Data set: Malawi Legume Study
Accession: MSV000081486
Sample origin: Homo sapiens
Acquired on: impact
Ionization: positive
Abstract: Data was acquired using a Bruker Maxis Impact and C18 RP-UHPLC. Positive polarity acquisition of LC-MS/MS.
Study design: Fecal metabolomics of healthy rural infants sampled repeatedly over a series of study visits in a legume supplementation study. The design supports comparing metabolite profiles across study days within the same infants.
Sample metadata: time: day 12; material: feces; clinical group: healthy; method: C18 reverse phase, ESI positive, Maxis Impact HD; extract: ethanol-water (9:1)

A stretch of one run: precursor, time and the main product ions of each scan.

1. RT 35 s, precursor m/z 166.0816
| m/z | rel. int. |
|---|---|
| 77.040 | 3 |
| 84.959 | 13 |
| 93.066 | 2 |
| 103.054 | 4 |
| 120.080 | 100 |
| 121.085 | 10 |
| 125.984 | 5 |
| 126.993 | 2 |
| 131.045 | 5 |
| 143.967 | 4 |
| 143.998 | 10 |
| 145.004 | 2 |
| 149.058 | 5 |
| 152.032 | 3 |
| 154.013 | 3 |

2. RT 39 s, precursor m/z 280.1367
| m/z | rel. int. |
|---|---|
| 91.052 | 7 |
| 104.053 | 44 |
| 116.070 | 82 |
| 133.030 | 19 |
| 136.075 | 100 |
| 136.135 | 7 |
| 137.082 | 21 |
| 147.045 | 7 |
| 150.057 | 52 |
| 169.070 | 11 |
| 170.068 | 8 |
| 172.223 | 11 |
| 216.070 | 7 |
| 227.025 | 8 |
| 232.151 | 7 |
| 262.067 | 15 |
| 262.098 | 7 |
| 280.134 | 12 |

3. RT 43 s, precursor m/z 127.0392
| m/z | rel. int. |
|---|---|
| 79.053 | 7 |
| 84.959 | 90 |
| 102.968 | 6 |
| 108.039 | 6 |
| 113.036 | 15 |
| 120.980 | 8 |
| 127.040 | 100 |

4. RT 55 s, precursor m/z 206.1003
| m/z | rel. int. |
|---|---|
| 115.053 | 2 |
| 117.058 | 2 |
| 118.065 | 10 |
| 119.065 | 2 |
| 130.064 | 2 |
| 132.081 | 5 |
| 142.066 | 3 |
| 143.074 | 4 |
| 144.081 | 8 |
| 145.081 | 1 |
| 146.060 | 36 |
| 147.061 | 3 |
| 159.091 | 7 |
| 160.079 | 1 |
| 170.062 | 3 |
| 188.071 | 100 |
| 189.073 | 10 |
| 206.100 | 2 |

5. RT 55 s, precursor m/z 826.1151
| m/z | rel. int. |
|---|---|
| 133.086 | 5 |
| 146.039 | 5 |
| 146.062 | 8 |
| 188.044 | 5 |
| 188.069 | 27 |
| 205.094 | 51 |
| 207.107 | 5 |
| 272.103 | 5 |
| 274.937 | 6 |
| 290.928 | 5 |
| 377.147 | 6 |
| 498.954 | 5 |
| 540.005 | 12 |
| 621.966 | 7 |
| 622.024 | 100 |
| 622.155 | 7 |
| 623.024 | 12 |
| 623.070 | 8 |

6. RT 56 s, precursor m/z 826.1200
| m/z | rel. int. |
|---|---|
| 146.060 | 7 |
| 188.068 | 31 |
| 189.071 | 5 |
| 205.097 | 35 |
| 206.102 | 7 |
| 243.943 | 4 |
| 244.931 | 4 |
| 287.951 | 4 |
| 387.017 | 4 |
| 457.709 | 4 |
| 477.987 | 6 |
| 529.511 | 4 |
| 540.009 | 6 |
| 558.013 | 7 |
| 622.026 | 100 |
| 623.027 | 25 |
| 631.405 | 4 |
| 694.096 | 4 |

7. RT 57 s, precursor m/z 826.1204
| m/z | rel. int. |
|---|---|
| 115.053 | 3 |
| 188.071 | 21 |
| 189.072 | 11 |
| 205.098 | 29 |
| 206.086 | 3 |
| 243.948 | 3 |
| 353.963 | 4 |
| 383.970 | 3 |
| 398.002 | 3 |
| 455.989 | 3 |
| 463.962 | 4 |
| 477.987 | 5 |
| 535.860 | 3 |
| 540.009 | 6 |
| 558.028 | 3 |
| 622.030 | 100 |
| 623.024 | 11 |
| 735.892 | 4 |

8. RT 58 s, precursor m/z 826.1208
| m/z | rel. int. |
|---|---|
| 146.060 | 6 |
| 182.967 | 3 |
| 188.071 | 22 |
| 203.053 | 8 |
| 205.097 | 22 |
| 209.111 | 3 |
| 246.921 | 4 |
| 455.983 | 3 |
| 475.997 | 4 |
| 477.990 | 6 |
| 495.495 | 4 |
| 540.000 | 5 |
| 540.521 | 3 |
| 621.899 | 4 |
| 621.951 | 7 |
| 622.028 | 100 |
| 623.033 | 23 |
| 644.022 | 5 |

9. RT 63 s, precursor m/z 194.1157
| m/z | rel. int. |
|---|---|
| 135.164 | 11 |
| 136.001 | 7 |
| 136.046 | 8 |
| 136.914 | 7 |
| 137.054 | 9 |
| 139.986 | 7 |
| 170.967 | 12 |
| 181.038 | 5 |
| 191.046 | 7 |
| 194.115 | 100 |

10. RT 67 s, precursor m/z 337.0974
| m/z | rel. int. |
|---|---|
| 126.061 | 17 |
| 130.064 | 100 |
| 131.058 | 18 |
| 163.033 | 17 |
| 178.067 | 18 |
| 182.082 | 27 |
| 183.005 | 20 |
| 195.106 | 17 |
| 198.091 | 22 |
| 219.018 | 21 |
| 257.063 | 22 |
| 267.890 | 33 |
| 268.042 | 18 |
| 281.090 | 27 |
| 286.991 | 22 |
| 289.070 | 20 |
| 292.907 | 24 |
| 331.221 | 34 |

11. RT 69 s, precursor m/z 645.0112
| m/z | rel. int. |
|---|---|
| 248.982 | 25 |
| 321.107 | 21 |
| 336.113 | 21 |
| 342.718 | 23 |
| 344.094 | 20 |
| 357.199 | 32 |
| 358.964 | 21 |
| 420.957 | 20 |
| 428.396 | 21 |
| 431.053 | 21 |
| 440.420 | 32 |
| 448.253 | 48 |
| 481.424 | 22 |
| 502.947 | 31 |
| 522.314 | 24 |
| 562.285 | 22 |
| 628.966 | 22 |
| 645.004 | 100 |

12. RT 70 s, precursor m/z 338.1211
| m/z | rel. int. |
|---|---|
| 124.023 | 11 |
| 130.065 | 100 |
| 131.062 | 13 |
| 176.076 | 20 |
| 198.925 | 13 |
| 220.018 | 12 |
| 240.838 | 13 |
| 249.111 | 12 |
| 279.050 | 12 |
| 284.065 | 24 |
| 298.839 | 18 |
| 309.937 | 12 |
| 311.012 | 12 |
| 312.909 | 15 |
| 313.202 | 13 |
| 320.099 | 12 |
| 327.363 | 12 |
| 329.004 | 12 |

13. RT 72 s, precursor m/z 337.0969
| m/z | rel. int. |
|---|---|
| 80.947 | 12 |
| 130.042 | 11 |
| 130.062 | 100 |
| 160.992 | 12 |
| 176.073 | 15 |
| 186.883 | 16 |
| 229.104 | 18 |
| 231.008 | 13 |
| 250.937 | 14 |
| 276.000 | 12 |
| 277.141 | 11 |
| 284.077 | 15 |
| 293.188 | 12 |
| 299.327 | 12 |
| 301.691 | 15 |
| 308.053 | 12 |
| 311.905 | 11 |
| 311.980 | 14 |

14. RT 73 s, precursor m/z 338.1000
| m/z | rel. int. |
|---|---|
| 103.057 | 73 |
| 121.015 | 41 |
| 130.064 | 98 |
| 131.064 | 100 |
| 132.075 | 45 |
| 166.032 | 59 |
| 179.108 | 65 |
| 209.098 | 59 |
| 234.047 | 78 |
| 264.963 | 53 |
| 294.001 | 45 |
| 298.925 | 78 |
| 299.046 | 69 |
| 314.085 | 98 |
| 328.892 | 41 |
| 328.930 | 67 |
| 331.213 | 82 |
| 335.162 | 41 |

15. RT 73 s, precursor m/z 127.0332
| m/z | rel. int. |
|---|---|
| 80.052 | 18 |
| 84.958 | 100 |
| 85.064 | 10 |
| 102.957 | 9 |
| 102.974 | 21 |
| 109.026 | 21 |
| 110.057 | 14 |
| 114.024 | 14 |

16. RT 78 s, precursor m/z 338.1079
| m/z | rel. int. |
|---|---|
| 83.086 | 26 |
| 99.981 | 27 |
| 133.108 | 26 |
| 140.984 | 24 |
| 180.011 | 43 |
| 197.027 | 27 |
| 209.123 | 30 |
| 256.113 | 34 |
| 278.155 | 38 |
| 288.999 | 27 |
| 309.143 | 30 |
| 315.002 | 36 |
| 321.080 | 28 |
| 322.135 | 26 |
| 326.898 | 29 |
| 333.896 | 31 |
| 335.055 | 36 |
| 338.105 | 100 |

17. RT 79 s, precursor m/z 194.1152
| m/z | rel. int. |
|---|---|
| 100.992 | 7 |
| 111.078 | 5 |
| 135.042 | 10 |
| 136.933 | 8 |
| 140.081 | 7 |
| 154.893 | 8 |
| 164.970 | 13 |
| 171.956 | 6 |
| 175.041 | 6 |
| 178.090 | 12 |
| 181.047 | 11 |
| 181.189 | 9 |
| 182.031 | 9 |
| 188.969 | 7 |
| 194.116 | 100 |

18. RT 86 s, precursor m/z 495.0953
| m/z | rel. int. |
|---|---|
| 84.964 | 7 |
| 214.008 | 7 |
| 218.022 | 5 |
| 227.023 | 7 |
| 245.032 | 25 |
| 251.066 | 5 |
| 265.222 | 6 |
| 271.069 | 5 |
| 307.936 | 7 |
| 343.017 | 6 |
| 343.054 | 13 |
| 351.209 | 6 |
| 361.062 | 100 |
| 362.064 | 17 |
| 365.218 | 8 |
| 376.217 | 5 |
| 392.140 | 7 |
| 419.038 | 6 |

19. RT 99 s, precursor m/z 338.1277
| m/z | rel. int. |
|---|---|
| 124.077 | 23 |
| 125.114 | 32 |
| 130.063 | 100 |
| 137.025 | 23 |
| 162.035 | 23 |
| 207.085 | 35 |
| 220.028 | 21 |
| 222.012 | 37 |
| 264.891 | 28 |
| 282.028 | 48 |
| 292.892 | 35 |
| 293.953 | 31 |
| 296.873 | 22 |
| 298.098 | 28 |
| 313.205 | 29 |
| 314.928 | 21 |
| 331.211 | 42 |
| 332.221 | 29 |

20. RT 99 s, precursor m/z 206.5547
| m/z | rel. int. |
|---|---|
| 124.987 | 2 |
| 134.063 | 3 |
| 135.009 | 2 |
| 141.052 | 4 |
| 144.046 | 11 |
| 146.066 | 3 |
| 157.034 | 2 |
| 161.043 | 2 |
| 162.055 | 100 |
| 163.030 | 3 |
| 163.941 | 2 |
| 181.008 | 3 |
| 188.070 | 6 |
| 189.060 | 2 |
| 190.048 | 15 |
| 190.806 | 2 |
| 204.053 | 3 |
| 205.009 | 3 |

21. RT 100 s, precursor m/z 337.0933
| m/z | rel. int. |
|---|---|
| 130.063 | 100 |
| 131.067 | 14 |
| 147.010 | 10 |
| 173.090 | 8 |
| 174.055 | 9 |
| 189.075 | 7 |
| 197.006 | 11 |
| 197.030 | 8 |
| 202.005 | 8 |
| 207.069 | 7 |
| 246.114 | 7 |
| 282.027 | 8 |
| 294.926 | 9 |
| 301.045 | 10 |
| 302.958 | 8 |
| 310.264 | 9 |
| 311.037 | 8 |
| 331.212 | 8 |

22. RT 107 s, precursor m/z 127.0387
| m/z | rel. int. |
|---|---|
| 84.050 | 12 |
| 84.958 | 65 |
| 85.947 | 5 |
| 102.968 | 15 |
| 120.978 | 6 |
| 127.039 | 100 |

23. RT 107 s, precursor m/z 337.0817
| m/z | rel. int. |
|---|---|
| 127.038 | 74 |
| 139.155 | 74 |
| 146.061 | 52 |
| 147.049 | 57 |
| 177.064 | 61 |
| 219.154 | 50 |
| 227.200 | 48 |
| 280.016 | 57 |
| 282.043 | 59 |
| 286.029 | 80 |
| 291.088 | 59 |
| 292.929 | 61 |
| 306.368 | 67 |
| 312.942 | 59 |
| 313.222 | 76 |
| 326.946 | 57 |
| 331.222 | 100 |
| 335.144 | 48 |

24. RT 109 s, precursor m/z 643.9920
| m/z | rel. int. |
|---|---|
| 144.015 | 86 |
| 245.131 | 61 |
| 261.995 | 94 |
| 263.034 | 72 |
| 268.165 | 67 |
| 337.957 | 61 |
| 342.891 | 69 |
| 361.966 | 81 |
| 386.938 | 69 |
| 452.371 | 92 |
| 462.438 | 100 |
| 474.149 | 72 |
| 477.099 | 64 |
| 506.745 | 89 |
| 507.321 | 94 |
| 508.999 | 83 |
| 580.529 | 69 |
| 621.977 | 83 |

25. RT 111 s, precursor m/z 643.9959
| m/z | rel. int. |
|---|---|
| 144.072 | 80 |
| 201.009 | 57 |
| 204.087 | 60 |
| 241.034 | 82 |
| 358.095 | 65 |
| 469.751 | 60 |
| 482.763 | 75 |
| 486.986 | 82 |
| 488.773 | 65 |
| 500.991 | 55 |
| 506.886 | 75 |
| 515.445 | 75 |
| 526.970 | 100 |
| 529.163 | 62 |
| 532.437 | 65 |
| 572.141 | 57 |
| 600.726 | 67 |
| 642.282 | 52 |

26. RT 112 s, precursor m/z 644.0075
| m/z | rel. int. |
|---|---|
| 116.071 | 8 |
| 130.066 | 15 |
| 138.055 | 8 |
| 144.067 | 9 |
| 350.351 | 8 |
| 365.453 | 7 |
| 376.007 | 9 |
| 466.110 | 11 |
| 478.286 | 11 |
| 484.396 | 7 |
| 518.967 | 11 |
| 534.449 | 8 |
| 541.229 | 10 |
| 558.365 | 11 |
| 559.690 | 9 |
| 571.154 | 7 |
| 624.549 | 9 |
| 644.012 | 100 |

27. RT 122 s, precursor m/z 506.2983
| m/z | rel. int. |
|---|---|
| 98.062 | 23 |
| 215.139 | 19 |
| 282.987 | 9 |
| 312.188 | 36 |
| 343.222 | 11 |
| 357.917 | 9 |
| 358.654 | 11 |
| 409.251 | 23 |
| 411.443 | 10 |
| 445.020 | 10 |
| 449.370 | 11 |
| 452.120 | 10 |
| 453.867 | 16 |
| 476.384 | 10 |
| 478.476 | 12 |
| 485.662 | 9 |
| 499.743 | 10 |
| 506.292 | 100 |

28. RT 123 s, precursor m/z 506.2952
| m/z | rel. int. |
|---|---|
| 140.071 | 7 |
| 167.120 | 9 |
| 195.114 | 11 |
| 199.075 | 8 |
| 201.122 | 8 |
| 215.137 | 20 |
| 219.082 | 9 |
| 312.189 | 49 |
| 313.239 | 8 |
| 361.926 | 9 |
| 369.120 | 8 |
| 390.101 | 8 |
| 410.349 | 8 |
| 420.316 | 8 |
| 440.093 | 8 |
| 450.326 | 8 |
| 504.718 | 7 |
| 506.299 | 100 |

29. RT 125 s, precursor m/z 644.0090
| m/z | rel. int. |
|---|---|
| 163.044 | 6 |
| 188.080 | 6 |
| 306.144 | 7 |
| 312.931 | 7 |
| 345.012 | 8 |
| 374.150 | 7 |
| 502.089 | 10 |
| 503.993 | 8 |
| 547.293 | 8 |
| 560.048 | 7 |
| 576.283 | 8 |
| 602.024 | 9 |
| 602.890 | 7 |
| 605.071 | 7 |
| 613.021 | 9 |
| 623.054 | 8 |
| 641.284 | 8 |
| 644.014 | 100 |

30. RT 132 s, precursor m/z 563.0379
| m/z | rel. int. |
|---|---|
| 133.044 | 2 |
| 156.012 | 5 |
| 224.987 | 3 |
| 234.101 | 2 |
| 271.030 | 3 |
| 273.014 | 2 |
| 293.013 | 100 |
| 294.020 | 17 |
| 295.012 | 10 |
| 311.022 | 12 |
| 328.018 | 3 |
| 334.035 | 3 |
| 345.000 | 2 |
| 358.197 | 2 |
| 363.009 | 3 |
| 466.884 | 3 |
| 482.201 | 2 |
| 561.189 | 3 |

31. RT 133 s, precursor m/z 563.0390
| m/z | rel. int. |
|---|---|
| 120.956 | 4 |
| 156.009 | 7 |
| 193.086 | 3 |
| 271.033 | 8 |
| 292.969 | 9 |
| 293.013 | 100 |
| 293.067 | 3 |
| 294.013 | 13 |
| 294.969 | 3 |
| 295.003 | 10 |
| 310.087 | 3 |
| 311.025 | 14 |
| 335.994 | 3 |
| 363.006 | 4 |
| 425.025 | 3 |
| 435.533 | 4 |
| 438.404 | 3 |
| 546.114 | 3 |

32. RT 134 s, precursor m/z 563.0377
| m/z | rel. int. |
|---|---|
| 187.102 | 14 |
| 234.885 | 9 |
| 271.036 | 6 |
| 290.019 | 9 |
| 293.014 | 100 |
| 294.012 | 16 |
| 325.121 | 9 |
| 334.999 | 6 |
| 421.025 | 9 |
| 425.061 | 8 |
| 435.149 | 7 |
| 451.732 | 8 |
| 485.223 | 7 |
| 501.540 | 7 |
| 503.134 | 8 |
| 516.214 | 7 |
| 520.604 | 6 |
| 529.809 | 7 |

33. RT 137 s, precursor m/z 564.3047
| m/z | rel. int. |
|---|---|
| 187.107 | 100 |
| 187.142 | 24 |
| 187.223 | 13 |
| 251.064 | 12 |
| 312.191 | 9 |
| 350.167 | 21 |
| 351.177 | 12 |
| 355.098 | 9 |
| 362.395 | 12 |
| 378.206 | 31 |
| 379.025 | 9 |
| 386.727 | 9 |
| 412.995 | 11 |
| 439.907 | 10 |
| 450.266 | 9 |
| 477.553 | 9 |
| 506.736 | 11 |
| 564.303 | 9 |

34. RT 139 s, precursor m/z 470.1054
| m/z | rel. int. |
|---|---|
| 85.029 | 5 |
| 110.077 | 4 |
| 145.050 | 6 |
| 162.038 | 100 |
| 163.039 | 14 |
| 164.038 | 4 |
| 211.105 | 5 |
| 222.113 | 15 |
| 293.208 | 4 |
| 294.187 | 5 |
| 320.055 | 4 |
| 324.086 | 27 |
| 325.080 | 4 |
| 325.102 | 4 |
| 366.039 | 4 |
| 373.110 | 4 |
| 390.999 | 4 |
| 441.533 | 5 |

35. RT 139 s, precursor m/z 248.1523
| m/z | rel. int. |
|---|---|
| 84.084 | 13 |
| 91.054 | 12 |
| 112.112 | 18 |
| 119.050 | 7 |
| 120.057 | 10 |
| 129.137 | 12 |
| 155.117 | 40 |
| 178.076 | 7 |
| 179.084 | 5 |
| 182.071 | 9 |
| 210.069 | 11 |
| 212.174 | 5 |
| 225.091 | 100 |
| 226.097 | 24 |
| 229.201 | 19 |
| 230.201 | 5 |
| 240.141 | 13 |
| 248.151 | 79 |

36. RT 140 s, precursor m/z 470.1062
| m/z | rel. int. |
|---|---|
| 155.069 | 4 |
| 155.116 | 5 |
| 155.939 | 6 |
| 162.038 | 100 |
| 163.039 | 22 |
| 164.033 | 9 |
| 218.128 | 4 |
| 222.114 | 8 |
| 264.047 | 4 |
| 268.045 | 5 |
| 293.000 | 4 |
| 314.170 | 8 |
| 324.090 | 16 |
| 325.090 | 5 |
| 337.209 | 4 |
| 347.129 | 4 |
| 369.161 | 4 |
| 458.061 | 4 |

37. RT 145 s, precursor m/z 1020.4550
| m/z | rel. int. |
|---|---|
| 126.057 | 23 |
| 130.075 | 11 |
| 204.085 | 13 |
| 213.125 | 100 |
| 256.126 | 13 |
| 270.140 | 21 |
| 273.141 | 14 |
| 301.117 | 19 |
| 371.201 | 42 |
| 504.211 | 38 |
| 505.209 | 12 |
| 653.292 | 18 |
| 671.324 | 34 |
| 672.327 | 12 |
| 821.070 | 12 |
| 835.703 | 12 |
| 874.400 | 23 |
| 1020.455 | 83 |

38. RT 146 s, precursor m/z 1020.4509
| m/z | rel. int. |
|---|---|
| 156.083 | 12 |
| 169.076 | 12 |
| 203.106 | 13 |
| 204.089 | 24 |
| 213.093 | 12 |
| 213.125 | 83 |
| 270.144 | 32 |
| 273.133 | 21 |
| 301.127 | 29 |
| 343.147 | 13 |
| 371.194 | 15 |
| 384.160 | 11 |
| 523.315 | 11 |
| 557.269 | 15 |
| 671.305 | 29 |
| 672.316 | 22 |
| 874.408 | 31 |
| 1020.455 | 100 |

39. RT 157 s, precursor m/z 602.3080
| m/z | rel. int. |
|---|---|
| 147.042 | 18 |
| 148.046 | 14 |
| 181.110 | 10 |
| 197.013 | 8 |
| 206.117 | 19 |
| 218.105 | 8 |
| 275.178 | 9 |
| 277.190 | 10 |
| 313.183 | 13 |
| 321.788 | 12 |
| 451.932 | 8 |
| 474.199 | 9 |
| 519.254 | 9 |
| 548.282 | 12 |
| 566.279 | 11 |
| 575.187 | 9 |
| 584.302 | 9 |
| 602.305 | 100 |

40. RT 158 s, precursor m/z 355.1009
| m/z | rel. int. |
|---|---|
| 119.053 | 9 |
| 133.033 | 10 |
| 152.107 | 9 |
| 153.036 | 9 |
| 157.020 | 9 |
| 161.023 | 11 |
| 167.070 | 10 |
| 192.988 | 10 |
| 193.048 | 100 |
| 194.056 | 20 |
| 245.050 | 12 |
| 258.791 | 10 |
| 265.197 | 11 |
| 295.148 | 13 |
| 324.944 | 12 |
| 332.211 | 9 |
| 333.210 | 9 |
| 355.100 | 27 |

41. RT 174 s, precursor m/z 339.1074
| m/z | rel. int. |
|---|---|
| 110.073 | 5 |
| 136.074 | 9 |
| 154.086 | 5 |
| 164.070 | 6 |
| 177.055 | 55 |
| 178.060 | 7 |
| 182.080 | 15 |
| 208.060 | 10 |
| 210.990 | 8 |
| 250.096 | 5 |
| 258.919 | 6 |
| 271.848 | 5 |
| 280.064 | 6 |
| 321.079 | 5 |
| 328.058 | 5 |
| 337.104 | 100 |
| 337.171 | 7 |
| 339.110 | 13 |

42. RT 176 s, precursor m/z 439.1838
| m/z | rel. int. |
|---|---|
| 137.061 | 11 |
| 140.997 | 7 |
| 147.042 | 9 |
| 180.111 | 9 |
| 201.065 | 14 |
| 274.106 | 8 |
| 296.105 | 11 |
| 298.109 | 8 |
| 315.165 | 8 |
| 319.149 | 9 |
| 323.094 | 15 |
| 364.183 | 11 |
| 366.949 | 8 |
| 389.000 | 9 |
| 391.011 | 11 |
| 422.162 | 16 |
| 437.223 | 8 |
| 439.184 | 100 |

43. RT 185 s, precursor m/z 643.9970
| m/z | rel. int. |
|---|---|
| 120.081 | 83 |
| 223.131 | 71 |
| 254.778 | 71 |
| 280.257 | 78 |
| 311.132 | 76 |
| 338.062 | 83 |
| 383.182 | 78 |
| 388.012 | 100 |
| 408.069 | 80 |
| 430.067 | 73 |
| 460.359 | 78 |
| 497.291 | 98 |
| 502.839 | 76 |
| 530.244 | 85 |
| 532.810 | 85 |
| 562.570 | 78 |
| 565.226 | 73 |
| 603.015 | 78 |

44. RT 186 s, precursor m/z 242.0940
| m/z | rel. int. |
|---|---|
| 137.058 | 34 |
| 140.916 | 8 |
| 160.987 | 11 |
| 173.009 | 6 |
| 174.040 | 9 |
| 179.005 | 9 |
| 182.994 | 7 |
| 184.001 | 7 |
| 197.012 | 24 |
| 198.010 | 6 |
| 201.057 | 7 |
| 205.185 | 6 |
| 214.071 | 11 |
| 215.023 | 12 |
| 219.136 | 6 |
| 220.084 | 7 |
| 227.071 | 18 |
| 242.093 | 100 |

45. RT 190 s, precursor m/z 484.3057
| m/z | rel. int. |
|---|---|
| 139.110 | 12 |
| 173.122 | 14 |
| 278.052 | 11 |
| 308.917 | 10 |
| 337.111 | 14 |
| 363.009 | 9 |
| 379.069 | 10 |
| 398.215 | 9 |
| 404.301 | 10 |
| 408.153 | 11 |
| 419.115 | 9 |
| 438.299 | 21 |
| 463.974 | 9 |
| 466.296 | 10 |
| 471.576 | 9 |
| 482.188 | 10 |
| 482.286 | 12 |
| 484.299 | 100 |

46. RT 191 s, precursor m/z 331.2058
| m/z | rel. int. |
|---|---|
| 149.061 | 12 |
| 152.980 | 6 |
| 185.999 | 5 |
| 188.995 | 7 |
| 191.932 | 7 |
| 195.112 | 6 |
| 203.916 | 9 |
| 214.107 | 7 |
| 228.166 | 6 |
| 239.199 | 7 |
| 272.827 | 5 |
| 283.114 | 12 |
| 285.081 | 5 |
| 288.151 | 8 |
| 292.091 | 5 |
| 308.097 | 8 |
| 329.187 | 8 |
| 331.210 | 100 |

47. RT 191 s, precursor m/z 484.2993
| m/z | rel. int. |
|---|---|
| 117.974 | 6 |
| 147.045 | 18 |
| 149.059 | 7 |
| 175.110 | 7 |
| 206.121 | 9 |
| 235.113 | 7 |
| 336.229 | 43 |
| 337.235 | 14 |
| 364.007 | 6 |
| 367.738 | 6 |
| 397.858 | 6 |
| 414.677 | 7 |
| 438.297 | 16 |
| 454.268 | 8 |
| 466.292 | 7 |
| 481.166 | 7 |
| 482.270 | 8 |
| 484.301 | 100 |

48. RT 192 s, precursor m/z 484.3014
| m/z | rel. int. |
|---|---|
| 117.999 | 4 |
| 161.095 | 5 |
| 177.143 | 6 |
| 195.226 | 6 |
| 233.145 | 5 |
| 244.058 | 4 |
| 294.962 | 4 |
| 318.219 | 5 |
| 333.113 | 6 |
| 378.976 | 5 |
| 402.997 | 4 |
| 409.086 | 4 |
| 433.131 | 5 |
| 438.291 | 20 |
| 440.298 | 4 |
| 466.297 | 7 |
| 482.266 | 5 |
| 484.302 | 100 |

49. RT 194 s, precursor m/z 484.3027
| m/z | rel. int. |
|---|---|
| 137.083 | 4 |
| 154.024 | 4 |
| 156.074 | 7 |
| 187.108 | 12 |
| 188.098 | 6 |
| 228.093 | 4 |
| 239.019 | 4 |
| 287.072 | 7 |
| 316.133 | 5 |
| 369.046 | 4 |
| 372.705 | 5 |
| 394.154 | 4 |
| 438.294 | 4 |
| 440.305 | 9 |
| 447.123 | 4 |
| 466.297 | 7 |
| 479.705 | 5 |
| 484.302 | 100 |

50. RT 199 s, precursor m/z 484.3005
| m/z | rel. int. |
|---|---|
| 110.072 | 6 |
| 120.066 | 3 |
| 156.076 | 5 |
| 165.094 | 3 |
| 226.996 | 3 |
| 244.180 | 3 |
| 294.181 | 3 |
| 391.460 | 4 |
| 410.038 | 3 |
| 420.278 | 6 |
| 438.302 | 3 |
| 440.044 | 4 |
| 452.855 | 4 |
| 453.735 | 4 |
| 466.296 | 7 |
| 481.231 | 15 |
| 482.227 | 4 |
| 484.300 | 100 |

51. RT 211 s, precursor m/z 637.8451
| m/z | rel. int. |
|---|---|
| 86.094 | 13 |
| 102.055 | 15 |
| 229.154 | 100 |
| 230.164 | 22 |
| 241.851 | 10 |
| 264.090 | 11 |
| 358.208 | 13 |
| 496.723 | 11 |
| 507.305 | 10 |
| 524.133 | 10 |
| 527.610 | 10 |
| 540.666 | 10 |
| 580.392 | 13 |
| 583.306 | 18 |
| 585.874 | 12 |
| 616.275 | 11 |
| 626.645 | 10 |
| 628.583 | 10 |

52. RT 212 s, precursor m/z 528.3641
| m/z | rel. int. |
|---|---|
| 168.105 | 12 |
| 191.118 | 10 |
| 232.112 | 8 |
| 244.088 | 10 |
| 275.023 | 9 |
| 310.903 | 11 |
| 319.883 | 8 |
| 364.995 | 7 |
| 374.138 | 10 |
| 379.048 | 8 |
| 379.694 | 7 |
| 409.054 | 7 |
| 419.674 | 11 |
| 436.513 | 7 |
| 449.199 | 8 |
| 464.786 | 7 |
| 507.190 | 7 |
| 528.368 | 100 |

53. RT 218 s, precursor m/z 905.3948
| m/z | rel. int. |
|---|---|
| 190.046 | 12 |
| 227.134 | 10 |
| 244.092 | 10 |
| 307.059 | 10 |
| 434.001 | 10 |
| 445.065 | 17 |
| 510.865 | 10 |
| 615.244 | 10 |
| 726.697 | 13 |
| 767.327 | 10 |
| 806.673 | 11 |
| 827.984 | 12 |
| 835.666 | 11 |
| 840.096 | 11 |
| 846.571 | 12 |
| 887.382 | 10 |
| 901.447 | 15 |
| 905.394 | 100 |

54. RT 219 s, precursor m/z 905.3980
| m/z | rel. int. |
|---|---|
| 159.967 | 12 |
| 207.068 | 10 |
| 215.083 | 7 |
| 303.145 | 6 |
| 331.056 | 6 |
| 486.270 | 8 |
| 548.663 | 7 |
| 564.029 | 9 |
| 581.211 | 7 |
| 591.277 | 11 |
| 609.188 | 8 |
| 624.476 | 8 |
| 634.538 | 7 |
| 673.550 | 7 |
| 708.644 | 7 |
| 889.456 | 8 |
| 891.161 | 8 |
| 905.398 | 100 |

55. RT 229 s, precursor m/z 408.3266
| m/z | rel. int. |
|---|---|
| 95.061 | 71 |
| 112.992 | 67 |
| 150.976 | 60 |
| 211.091 | 64 |
| 215.144 | 88 |
| 219.011 | 62 |
| 251.113 | 67 |
| 273.062 | 71 |
| 298.300 | 60 |
| 302.679 | 76 |
| 340.206 | 79 |
| 343.170 | 98 |
| 345.687 | 71 |
| 349.148 | 100 |
| 368.862 | 74 |
| 387.119 | 76 |
| 397.690 | 79 |
| 398.194 | 62 |

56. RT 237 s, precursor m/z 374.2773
| m/z | rel. int. |
|---|---|
| 133.102 | 5 |
| 147.114 | 4 |
| 159.118 | 4 |
| 185.129 | 5 |
| 191.077 | 4 |
| 199.150 | 4 |
| 201.139 | 4 |
| 201.168 | 5 |
| 245.143 | 5 |
| 246.158 | 5 |
| 247.175 | 4 |
| 255.210 | 6 |
| 257.143 | 4 |
| 313.208 | 6 |
| 315.177 | 4 |
| 355.266 | 100 |
| 356.269 | 27 |
| 374.276 | 11 |

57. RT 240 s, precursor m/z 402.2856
| m/z | rel. int. |
|---|---|
| 95.089 | 12 |
| 110.041 | 7 |
| 121.101 | 8 |
| 122.031 | 7 |
| 137.135 | 14 |
| 147.059 | 7 |
| 170.071 | 7 |
| 185.027 | 7 |
| 189.938 | 10 |
| 197.075 | 7 |
| 222.102 | 7 |
| 283.168 | 8 |
| 305.225 | 8 |
| 328.024 | 8 |
| 353.422 | 7 |
| 370.255 | 8 |
| 387.243 | 10 |
| 402.284 | 100 |

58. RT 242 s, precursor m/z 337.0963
| m/z | rel. int. |
|---|---|
| 81.071 | 44 |
| 114.129 | 42 |
| 133.100 | 36 |
| 141.091 | 47 |
| 187.158 | 46 |
| 199.056 | 36 |
| 204.090 | 35 |
| 206.069 | 36 |
| 209.132 | 50 |
| 225.042 | 40 |
| 256.127 | 39 |
| 267.120 | 35 |
| 274.985 | 37 |
| 278.177 | 100 |
| 321.126 | 39 |
| 323.085 | 39 |
| 324.857 | 56 |
| 332.216 | 58 |

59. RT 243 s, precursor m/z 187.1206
| m/z | rel. int. |
|---|---|
| 75.026 | 7 |
| 138.060 | 13 |
| 140.996 | 5 |
| 144.985 | 5 |
| 146.078 | 7 |
| 146.954 | 8 |
| 148.046 | 9 |
| 156.966 | 7 |
| 163.000 | 6 |
| 163.112 | 6 |
| 163.988 | 8 |
| 168.035 | 6 |
| 181.951 | 23 |
| 181.983 | 7 |
| 182.013 | 10 |
| 187.122 | 100 |

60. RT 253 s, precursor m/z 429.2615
| m/z | rel. int. |
|---|---|
| 147.116 | 3 |
| 183.116 | 2 |
| 199.144 | 2 |
| 353.247 | 6 |
| 354.253 | 4 |
| 364.692 | 2 |
| 371.257 | 6 |
| 383.920 | 2 |
| 396.074 | 2 |
| 408.748 | 2 |
| 417.746 | 3 |
| 418.253 | 3 |
| 426.261 | 3 |
| 426.753 | 5 |
| 427.232 | 3 |
| 427.290 | 2 |
| 427.748 | 3 |
| 429.263 | 100 |

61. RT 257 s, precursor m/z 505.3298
| m/z | rel. int. |
|---|---|
| 173.121 | 9 |
| 211.052 | 8 |
| 212.883 | 8 |
| 235.048 | 11 |
| 264.006 | 7 |
| 269.031 | 8 |
| 286.109 | 7 |
| 313.043 | 7 |
| 347.321 | 11 |
| 364.870 | 7 |
| 386.057 | 8 |
| 440.460 | 8 |
| 443.161 | 8 |
| 455.111 | 8 |
| 485.987 | 10 |
| 502.300 | 10 |
| 502.367 | 12 |
| 505.333 | 100 |

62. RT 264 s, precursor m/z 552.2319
| m/z | rel. int. |
|---|---|
| 251.094 | 5 |
| 267.089 | 5 |
| 395.233 | 9 |
| 396.243 | 5 |
| 413.238 | 33 |
| 414.233 | 13 |
| 429.235 | 5 |
| 431.246 | 11 |
| 432.250 | 7 |
| 449.255 | 5 |
| 450.344 | 5 |
| 493.200 | 12 |
| 511.204 | 30 |
| 512.209 | 10 |
| 529.144 | 5 |
| 529.212 | 100 |
| 530.216 | 25 |
| 531.218 | 12 |

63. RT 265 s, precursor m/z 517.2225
| m/z | rel. int. |
|---|---|
| 116.954 | 10 |
| 138.084 | 11 |
| 142.939 | 100 |
| 143.937 | 10 |
| 195.966 | 13 |
| 253.191 | 12 |
| 257.112 | 10 |
| 260.914 | 11 |
| 361.204 | 10 |
| 425.454 | 13 |
| 433.207 | 11 |
| 444.993 | 11 |
| 448.015 | 13 |
| 466.458 | 12 |
| 471.948 | 14 |
| 479.181 | 14 |
| 515.202 | 15 |
| 517.226 | 52 |

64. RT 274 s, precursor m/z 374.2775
| m/z | rel. int. |
|---|---|
| 145.101 | 5 |
| 159.117 | 5 |
| 173.134 | 3 |
| 185.132 | 3 |
| 199.149 | 5 |
| 213.163 | 5 |
| 227.144 | 4 |
| 227.179 | 3 |
| 239.180 | 8 |
| 245.153 | 8 |
| 254.204 | 5 |
| 273.186 | 4 |
| 319.241 | 3 |
| 337.252 | 5 |
| 355.264 | 100 |
| 356.267 | 30 |
| 357.271 | 4 |
| 374.277 | 11 |

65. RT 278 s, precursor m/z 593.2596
| m/z | rel. int. |
|---|---|
| 164.071 | 6 |
| 180.103 | 100 |
| 181.104 | 10 |
| 205.115 | 5 |
| 301.155 | 29 |
| 302.163 | 16 |
| 303.170 | 42 |
| 343.161 | 17 |
| 344.168 | 15 |
| 383.178 | 6 |
| 466.232 | 6 |
| 468.246 | 11 |
| 511.203 | 10 |
| 555.270 | 10 |
| 573.281 | 17 |
| 574.287 | 6 |
| 591.264 | 8 |
| 591.311 | 21 |

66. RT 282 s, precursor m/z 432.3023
| m/z | rel. int. |
|---|---|
| 83.053 | 11 |
| 85.069 | 10 |
| 121.091 | 9 |
| 136.059 | 85 |
| 137.064 | 16 |
| 168.861 | 9 |
| 185.135 | 13 |
| 219.181 | 10 |
| 222.196 | 10 |
| 280.235 | 9 |
| 333.025 | 10 |
| 339.304 | 11 |
| 350.996 | 10 |
| 387.937 | 10 |
| 397.238 | 9 |
| 399.333 | 13 |
| 430.320 | 11 |
| 432.297 | 100 |

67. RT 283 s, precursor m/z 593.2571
| m/z | rel. int. |
|---|---|
| 124.078 | 12 |
| 135.118 | 11 |
| 164.071 | 13 |
| 180.102 | 100 |
| 181.108 | 17 |
| 285.156 | 10 |
| 301.164 | 16 |
| 302.159 | 13 |
| 303.170 | 97 |
| 304.180 | 12 |
| 343.166 | 67 |
| 344.171 | 28 |
| 413.231 | 14 |
| 468.245 | 35 |
| 511.204 | 11 |
| 560.675 | 10 |
| 573.283 | 18 |
| 591.315 | 31 |

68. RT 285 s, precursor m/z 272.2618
| m/z | rel. int. |
|---|---|
| 88.074 | 39 |
| 98.988 | 25 |
| 114.969 | 49 |
| 118.003 | 27 |
| 171.996 | 34 |
| 178.997 | 67 |
| 201.072 | 63 |
| 214.955 | 28 |
| 217.079 | 39 |
| 224.117 | 34 |
| 226.964 | 30 |
| 240.914 | 37 |
| 253.215 | 33 |
| 253.236 | 30 |
| 254.248 | 100 |
| 256.238 | 34 |
| 256.270 | 72 |

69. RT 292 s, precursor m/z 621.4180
| m/z | rel. int. |
|---|---|
| 212.914 | 6 |
| 232.922 | 5 |
| 244.923 | 4 |
| 245.936 | 11 |
| 247.931 | 7 |
| 287.946 | 10 |
| 290.924 | 5 |
| 331.952 | 11 |
| 373.961 | 4 |
| 393.966 | 10 |
| 413.976 | 5 |
| 415.970 | 5 |
| 455.986 | 6 |
| 477.990 | 11 |
| 540.007 | 22 |
| 558.020 | 11 |
| 559.020 | 5 |
| 621.420 | 100 |

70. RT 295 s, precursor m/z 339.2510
| m/z | rel. int. |
|---|---|
| 85.030 | 3 |
| 95.056 | 3 |
| 134.938 | 4 |
| 138.922 | 3 |
| 205.077 | 4 |
| 218.069 | 4 |
| 251.849 | 3 |
| 265.015 | 5 |
| 271.051 | 4 |
| 274.925 | 4 |
| 286.201 | 5 |
| 302.961 | 6 |
| 303.224 | 4 |
| 314.098 | 7 |
| 328.030 | 4 |
| 337.105 | 52 |
| 337.209 | 9 |
| 339.254 | 100 |

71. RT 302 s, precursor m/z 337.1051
| m/z | rel. int. |
|---|---|
| 82.981 | 7 |
| 125.026 | 9 |
| 174.051 | 9 |
| 192.080 | 8 |
| 195.020 | 7 |
| 224.029 | 9 |
| 246.051 | 7 |
| 249.050 | 11 |
| 251.181 | 10 |
| 259.971 | 9 |
| 273.124 | 7 |
| 282.041 | 8 |
| 300.880 | 9 |
| 313.202 | 10 |
| 317.102 | 16 |
| 332.176 | 9 |
| 335.225 | 15 |
| 337.104 | 100 |

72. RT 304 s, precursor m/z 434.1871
| m/z | rel. int. |
|---|---|
| 107.085 | 8 |
| 119.085 | 100 |
| 120.092 | 20 |
| 135.081 | 53 |
| 136.086 | 8 |
| 161.098 | 9 |
| 175.044 | 10 |
| 187.151 | 7 |
| 233.049 | 10 |
| 233.076 | 7 |
| 281.142 | 25 |
| 300.113 | 52 |
| 301.120 | 12 |
| 303.122 | 15 |
| 367.152 | 29 |
| 415.212 | 26 |
| 416.218 | 12 |
| 432.295 | 6 |

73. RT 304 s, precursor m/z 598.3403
| m/z | rel. int. |
|---|---|
| 121.103 | 11 |
| 162.055 | 52 |
| 190.050 | 14 |
| 208.003 | 10 |
| 208.059 | 100 |
| 209.064 | 10 |
| 209.163 | 9 |
| 214.970 | 10 |
| 323.052 | 10 |
| 338.094 | 10 |
| 341.302 | 14 |
| 355.260 | 26 |
| 356.276 | 9 |
| 437.201 | 24 |
| 552.165 | 12 |
| 562.331 | 11 |
| 563.546 | 9 |
| 583.321 | 10 |

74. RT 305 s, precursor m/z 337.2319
| m/z | rel. int. |
|---|---|
| 84.959 | 24 |
| 151.116 | 18 |
| 155.089 | 21 |
| 195.029 | 20 |
| 236.065 | 18 |
| 241.071 | 21 |
| 246.162 | 18 |
| 261.000 | 25 |
| 261.201 | 20 |
| 263.921 | 28 |
| 274.886 | 26 |
| 274.964 | 18 |
| 309.960 | 21 |
| 313.210 | 30 |
| 330.181 | 26 |
| 331.211 | 35 |
| 335.219 | 21 |
| 337.234 | 100 |
